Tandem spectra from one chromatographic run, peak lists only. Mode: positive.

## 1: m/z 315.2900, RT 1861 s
75.053:32 117.050:999 121.036:31 193.073:135 195.123:96 241.162:50 255.247:27 259.164:47 287.226:21 297.155:331 298.098:26

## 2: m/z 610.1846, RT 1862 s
149.045:159 167.056:66 221.085:246 225.043:28 239.095:176 281.052:109 285.010:274 299.062:222 306.182:32 307.189:44 344.977:47 355.070:999 373.081:21 400.985:102 415.037:110 418.996:86 489.056:30 526.364:37

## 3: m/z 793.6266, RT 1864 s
459.203:105 477.350:145 509.391:136 565.664:136 606.769:488 607.698:433 608.685:999 609.579:98 617.511:153 706.633:104 708.466:129 719.635:176 733.618:244 734.820:225 757.663:189 775.593:932 776.567:235 784.689:100

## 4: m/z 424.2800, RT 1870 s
140.151:819 141.114:150 236.284:79 237.168:999 265.179:172 266.234:242 282.174:131 310.189:108 339.410:158 348.377:72 349.394:95 350.428:92 364.382:59 368.378:59 378.369:225 405.720:137 406.408:712 407.399:275

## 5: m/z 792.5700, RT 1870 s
112.087:39 124.112:40 137.973:36 184.074:999 185.078:72 186.077:65 245.044:41 288.191:40 430.745:46 590.451:36 607.560:141 615.057:45 627.299:42 629.668:41 681.292:43

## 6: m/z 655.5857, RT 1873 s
193.135:46 207.091:76 221.135:56 309.260:68 327.299:50 341.392:36 347.359:60 413.320:55 415.363:65 515.364:43 517.460:49 533.371:39 535.341:191 595.258:40 599.272:124 619.418:62 637.487:350 638.382:999

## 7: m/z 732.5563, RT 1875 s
184.001:999 184.864:39 416.307:57 418.245:245 547.442:21 591.551:29 669.601:24 672.526:32 696.394:25 714.377:125 715.521:64

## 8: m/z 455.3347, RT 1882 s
222.193:82 267.315:63 323.053:61 325.274:100 335.266:59 337.359:79 349.310:65 351.311:77 367.300:104 371.350:61 377.327:81 381.314:88 395.381:225 399.286:98 409.418:79 419.358:68 437.276:999 438.365:127

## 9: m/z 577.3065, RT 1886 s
231.156:80 232.151:56 265.333:39 322.276:48 336.210:104 349.262:32 439.297:302 440.354:131 457.315:999 458.257:27 483.399:46 517.514:51 519.416:26 541.497:28 545.467:48 558.485:60 559.398:502 560.376:77

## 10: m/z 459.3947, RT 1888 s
117.055:112 219.096:132 269.206:76 323.326:80 328.361:340 339.191:407 371.261:81 381.320:90 385.227:107 399.285:200 401.324:347 403.368:552 414.714:70 415.426:167 440.532:69 441.340:999 442.276:407 450.501:159

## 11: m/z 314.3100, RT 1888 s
91.055:13 107.073:12 108.081:17 207.116:11 209.120:21 283.264:522 314.306:999

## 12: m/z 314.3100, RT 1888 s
76.040:37 283.242:999 284.158:31 296.289:159 297.117:37

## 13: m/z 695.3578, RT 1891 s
484.350:227 571.457:227 575.462:129 583.468:148 597.551:999 608.514:438 610.171:129 619.482:107 635.357:392 637.458:191 639.439:132 651.353:162 657.548:108 659.440:219 663.452:105 676.609:143 677.483:841 678.472:171

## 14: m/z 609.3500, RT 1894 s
221.131:33 267.077:28 279.131:25 281.099:75 353.333:27 355.047:999 371.166:70 415.317:25 477.295:25 524.412:78 525.461:135 535.473:34 549.255:46 551.380:49 577.206:47 591.408:311 592.600:102 593.249:29

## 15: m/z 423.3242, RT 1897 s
123.106:43 140.071:467 271.230:33 311.224:75 319.347:39 321.261:36 335.340:36 345.289:34 349.410:121 350.427:57 363.172:113 365.323:92 367.270:166 377.438:63 387.286:117 395.366:35 405.358:999 406.409:103

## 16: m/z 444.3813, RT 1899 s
91.054:43 105.069:46 106.904:33 109.101:74 176.128:31 300.327:201 301.196:34 311.295:808 318.228:68 381.264:54 426.429:103 427.340:999

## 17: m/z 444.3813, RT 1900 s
222.098:42 223.279:53 300.367:145 311.337:554 317.329:54 324.367:53 325.389:113 326.197:83 359.307:79 381.402:57 384.313:76 408.475:56 409.370:80 412.447:46 425.820:43 426.440:999 427.376:589 428.419:93

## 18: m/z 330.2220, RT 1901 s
95.086:61 97.101:39 105.033:39 105.070:45 106.900:33 117.070:35 167.063:37 209.096:150 210.100:225 225.115:42 268.298:68 282.317:49 290.018:28 290.244:30 294.316:96 312.097:32 312.175:44 312.327:999

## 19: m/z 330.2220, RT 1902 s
209.120:59 210.164:74 269.335:23 270.319:25 294.260:25 312.342:999 313.263:126

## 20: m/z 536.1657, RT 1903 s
91.054:31 105.070:25 117.070:86 149.045:575 167.056:213 221.084:91 223.064:74 225.043:72 239.095:81 281.051:452 299.062:999 326.966:50 341.018:65 344.977:308 355.070:29 359.029:149 415.037:189 417.859:44

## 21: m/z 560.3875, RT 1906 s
404.758:76 419.501:299 442.395:173 457.460:73 473.377:170 475.277:240 476.222:78 500.486:178 502.441:198 504.447:74 514.694:95 516.529:181 517.509:103 525.463:330 541.535:220 542.508:999 543.426:596 544.297:103

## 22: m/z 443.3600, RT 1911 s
117.049:145 131.115:137 193.191:80 221.220:250 235.219:161 317.233:193 323.224:95 325.239:324 337.241:59 339.204:219 365.291:218 383.308:175 385.308:79 387.357:86 424.655:70 425.372:522 426.392:999 427.353:120

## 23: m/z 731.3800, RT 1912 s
183.993:999 185.132:65 364.293:72 367.325:67 392.375:139 393.436:68 417.332:53 590.626:57 633.628:81 646.430:79 671.507:118 672.533:58 673.524:66 695.393:68 696.451:71 712.756:221 713.575:324 714.402:106

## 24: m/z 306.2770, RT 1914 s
135.018:18 137.092:18 151.042:15 217.109:21 219.040:18 221.272:19 222.223:20 225.161:19 231.229:18 236.290:34 246.246:31 248.139:16 264.255:32 278.285:22 288.225:311 289.198:131 303.272:18 306.282:999

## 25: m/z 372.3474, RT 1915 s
114.092:23 116.107:999 252.269:25 264.269:23 265.253:21 270.280:33 282.280:396 296.331:24 300.290:533 336.327:50 354.338:139 372.351:669

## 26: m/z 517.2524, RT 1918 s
117.002:106 309.195:38 321.102:514 322.209:38 323.142:999 439.253:75 499.293:152 500.441:38

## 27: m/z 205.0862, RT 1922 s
79.004:33 87.055:24 103.023:31 104.902:39 133.062:33 147.135:263 149.048:999 161.090:100 161.966:43 170.078:37 177.070:151 178.166:72 187.146:995 199.056:138 200.086:126 201.172:43 201.922:48 203.231:54

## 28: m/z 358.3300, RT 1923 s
98.110:20 151.183:26 153.180:70 191.116:30 231.258:22 249.296:551 251.318:154 266.327:50 270.115:29 284.204:28 298.321:33 299.300:26 300.305:28 302.345:26 313.343:21 323.362:79 340.277:631 341.337:999

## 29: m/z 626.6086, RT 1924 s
283.335:88 432.256:140 521.347:200 522.436:113 527.356:95 539.450:201 541.306:145 549.516:92 550.344:328 563.335:139 566.449:246 568.464:182 582.442:113 590.423:162 591.514:117 594.468:93 608.465:999 609.378:894

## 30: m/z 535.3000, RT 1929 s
131.061:46 167.060:59 193.060:69 207.131:123 219.058:43 295.157:32 297.136:103 311.153:114 327.191:42 337.268:85 399.255:63 413.180:152 415.216:999 457.260:39 475.487:51 516.725:38 517.401:196 518.425:74

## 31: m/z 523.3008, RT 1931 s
167.128:31 193.038:104 195.070:284 207.105:44 221.068:249 297.143:25 309.249:43 323.068:48 325.178:364 401.172:999 403.272:25 427.320:36 445.373:32 463.296:85 465.283:34 487.260:29 505.287:443 506.338:70

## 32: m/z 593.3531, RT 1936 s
263.063:999 353.167:80 387.286:62 441.196:277 455.287:258 456.300:81 458.946:104 473.363:167 505.514:78 519.405:102 530.265:63 531.356:72 533.475:243 535.378:196 575.398:992 576.532:223 577.294:132 585.116:506

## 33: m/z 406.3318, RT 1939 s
91.020:77 150.052:890 265.305:26 282.226:114 300.257:999 301.149:25 347.260:24 370.360:29 371.294:21 387.405:50 388.323:382 389.233:68

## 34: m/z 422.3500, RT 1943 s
105.070:76 106.073:51 164.107:999 165.111:945 166.114:281 283.283:57 284.286:54 300.290:25 301.294:98 302.296:135 386.332:41 404.343:135 422.355:965

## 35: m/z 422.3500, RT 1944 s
105.077:61 106.132:54 146.108:26 147.155:25 164.099:999 165.110:846 166.107:267 283.310:51 300.296:59 301.351:183 302.334:172 386.433:20 403.397:116 404.425:345 405.410:20

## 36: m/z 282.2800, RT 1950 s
82.995:23 95.100:31 123.152:42 151.186:39 156.180:22 167.212:23 205.204:33 212.209:101 219.188:27 222.240:77 226.271:27 236.223:39 247.255:561 253.781:28 264.240:391 265.269:999

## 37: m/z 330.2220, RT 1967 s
189.215:57 208.224:77 209.090:204 210.174:372 225.153:47 229.171:77 230.161:36 244.946:60 252.218:36 270.317:76 284.173:44 288.081:48 294.268:79 295.198:62 302.344:35 312.268:999 313.223:385 321.268:41

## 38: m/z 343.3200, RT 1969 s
96.995:325 105.106:118 111.123:326 125.137:245 153.145:274 181.074:223 211.261:134 223.143:215 231.229:110 240.284:210 243.171:250 255.176:150 269.334:251 297.275:200 299.297:164 307.226:128 325.290:999 326.267:477

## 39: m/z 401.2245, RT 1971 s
95.086:23 109.101:17 120.081:13 136.076:22 175.112:22 289.099:90 311.295:214 312.298:63 345.162:632 365.321:18 371.343:34 383.331:97 401.225:999

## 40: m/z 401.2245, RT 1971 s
193.059:31 207.109:23 257.302:23 268.249:41 271.206:21 300.198:27 311.286:357 312.279:112 323.188:45 341.341:41 345.149:622 346.189:52 355.351:23 365.291:96 371.392:66 382.360:78 383.320:999 384.306:108

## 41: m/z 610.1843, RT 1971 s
149.045:146 167.056:61 221.085:230 225.043:22 239.095:182 266.999:21 281.052:103 285.010:264 299.062:218 311.295:28 344.977:45 355.071:999 373.081:23 400.985:106 415.037:102 418.996:82 489.055:28

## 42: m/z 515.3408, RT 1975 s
91.054:20 117.070:38 347.141:39 403.204:168 441.256:340 459.267:999 497.319:41

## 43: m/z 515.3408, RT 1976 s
441.249:196 455.456:30 457.388:21 459.333:999 460.162:27 479.388:26 497.357:220 498.315:45

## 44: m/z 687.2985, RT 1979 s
147.117:27 149.045:26 198.992:260 239.048:31 245.093:26 275.026:28 331.086:312 359.028:22 360.030:34 361.028:36 362.028:22 373.242:129 387.149:824 519.110:148 575.173:820 631.236:999 687.298:188

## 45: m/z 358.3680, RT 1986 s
193.160:86 283.147:66 284.304:91 296.367:83 297.294:61 298.297:139 299.206:61 301.183:76 302.251:136 305.287:56 312.119:59 313.205:76 322.374:154 323.261:117 326.407:61 330.318:108 340.206:999 341.323:866

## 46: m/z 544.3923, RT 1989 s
232.142:163 349.319:86 355.336:125 457.406:259 459.443:144 470.567:107 484.469:136 485.324:266 486.417:113 488.355:195 501.824:84 508.573:196 509.453:244 516.453:108 525.644:143 526.471:999 527.283:768 534.999:128

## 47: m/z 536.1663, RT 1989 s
117.070:60 149.045:450 167.056:175 221.085:92 223.064:96 225.044:29 239.096:67 281.052:468 283.264:37 284.267:58 299.062:999 326.966:29 341.018:62 344.977:198 359.029:159 395.354:53 415.037:431 503.109:30

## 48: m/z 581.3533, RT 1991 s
162.978:75 284.326:153 298.311:999 461.461:84 491.534:120 507.437:56 519.434:187 520.490:195 521.390:145 523.485:177 525.296:347 539.409:58 545.380:89 562.604:196 563.438:616 564.466:246 565.291:68 572.902:57

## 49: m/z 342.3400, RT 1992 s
81.110:108 95.077:124 97.111:163 110.120:47 111.079:96 112.026:50 238.276:48 268.326:402 282.335:106 283.203:55 285.348:209 286.312:689 298.366:97 300.300:59 307.245:47 312.727:46 324.306:999 325.244:465

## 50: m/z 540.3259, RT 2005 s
201.112:69 282.197:26 283.105:26 284.207:60 285.166:36 297.216:54 327.298:67 334.315:37 455.323:120 466.346:35 477.512:35 480.464:57 482.442:38 505.307:145 507.237:146 522.410:345 523.316:999 531.228:33

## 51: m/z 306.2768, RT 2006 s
133.112:59 137.015:61 138.171:65 149.949:87 155.091:85 174.215:57 178.099:60 180.195:229 194.144:71 247.163:64 248.307:101 250.171:236 250.875:72 263.929:118 270.308:137 271.169:50 288.271:999 289.253:326

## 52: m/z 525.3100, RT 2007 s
117.009:99 117.973:67 193.040:69 194.056:65 221.183:45 222.107:65 223.134:50 310.294:56 311.144:75 325.157:134 326.169:299 327.178:308 401.165:134 402.224:592 403.240:999 457.525:67 507.474:241 508.402:75

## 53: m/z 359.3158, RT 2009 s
91.055:679 91.060:300 101.084:378 105.070:543 133.953:329 166.997:369 193.103:482 194.104:999 209.979:302 210.796:357 227.265:371 233.021:368 268.207:775 269.215:588 281.917:308 314.192:439 342.185:698 342.309:464

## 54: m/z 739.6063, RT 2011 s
381.224:112 397.281:121 399.241:290 454.425:112 487.478:119 641.577:367 647.507:177 663.676:167 665.695:999 679.491:184 680.516:302 681.517:389 683.698:146 695.317:121 703.703:175 711.661:149 721.483:807 722.480:455

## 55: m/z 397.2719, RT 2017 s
111.067:78 141.148:98 152.125:84 193.143:93 209.141:102 267.152:125 285.247:102 309.235:122 323.274:811 337.273:226 341.300:422 351.356:135 355.365:144 361.359:207 368.443:182 369.374:206 379.361:999 380.328:195

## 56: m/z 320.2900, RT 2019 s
125.071:54 134.085:62 150.026:63 152.147:128 208.211:91 218.080:60 233.068:67 234.031:76 243.237:54 248.063:54 274.286:80 275.311:109 276.325:55 284.311:146 285.147:60 301.295:432 302.269:999 303.159:362

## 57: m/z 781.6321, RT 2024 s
391.324:30 467.279:37 497.267:48 598.614:68 599.631:134 689.564:39 705.604:42 707.526:79 715.459:115 721.567:103 722.567:471 723.565:999 733.580:72 734.619:31 745.585:131 746.615:54 763.619:191 764.569:87

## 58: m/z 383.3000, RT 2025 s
323.227:13 341.237:12 354.374:16 355.376:16 365.324:6 383.302:999

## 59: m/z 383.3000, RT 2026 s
175.158:66 243.217:44 271.199:41 309.268:76 321.312:56 323.245:554 324.301:138 325.337:50 339.295:48 341.392:64 354.408:192 355.387:329 365.305:999

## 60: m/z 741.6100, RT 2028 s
440.434:73 457.366:421 458.378:85 459.255:450 460.210:84 626.749:97 643.605:407 667.614:201 681.660:313 682.547:490 683.542:179 697.354:73 703.680:238 705.608:250 706.701:999 709.474:85 723.541:677 724.572:478

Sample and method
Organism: Homo sapiens
MS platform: LTQ Orbitrap Velos
Study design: Lipidomics of primary human airway epithelial cells infected with recombinant icMERS-CoV or mock-treated, sampled over a 0 to 48 h time course. The design compares infected with time-matched mock cells to define the host lipid response.
Material: primary human airway epithelial cells
Treatment: icMERS-CoV infection
Method: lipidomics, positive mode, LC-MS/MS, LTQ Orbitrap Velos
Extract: MPLEx chloroform/methanol, lipid phase
Time: 48 h
Project: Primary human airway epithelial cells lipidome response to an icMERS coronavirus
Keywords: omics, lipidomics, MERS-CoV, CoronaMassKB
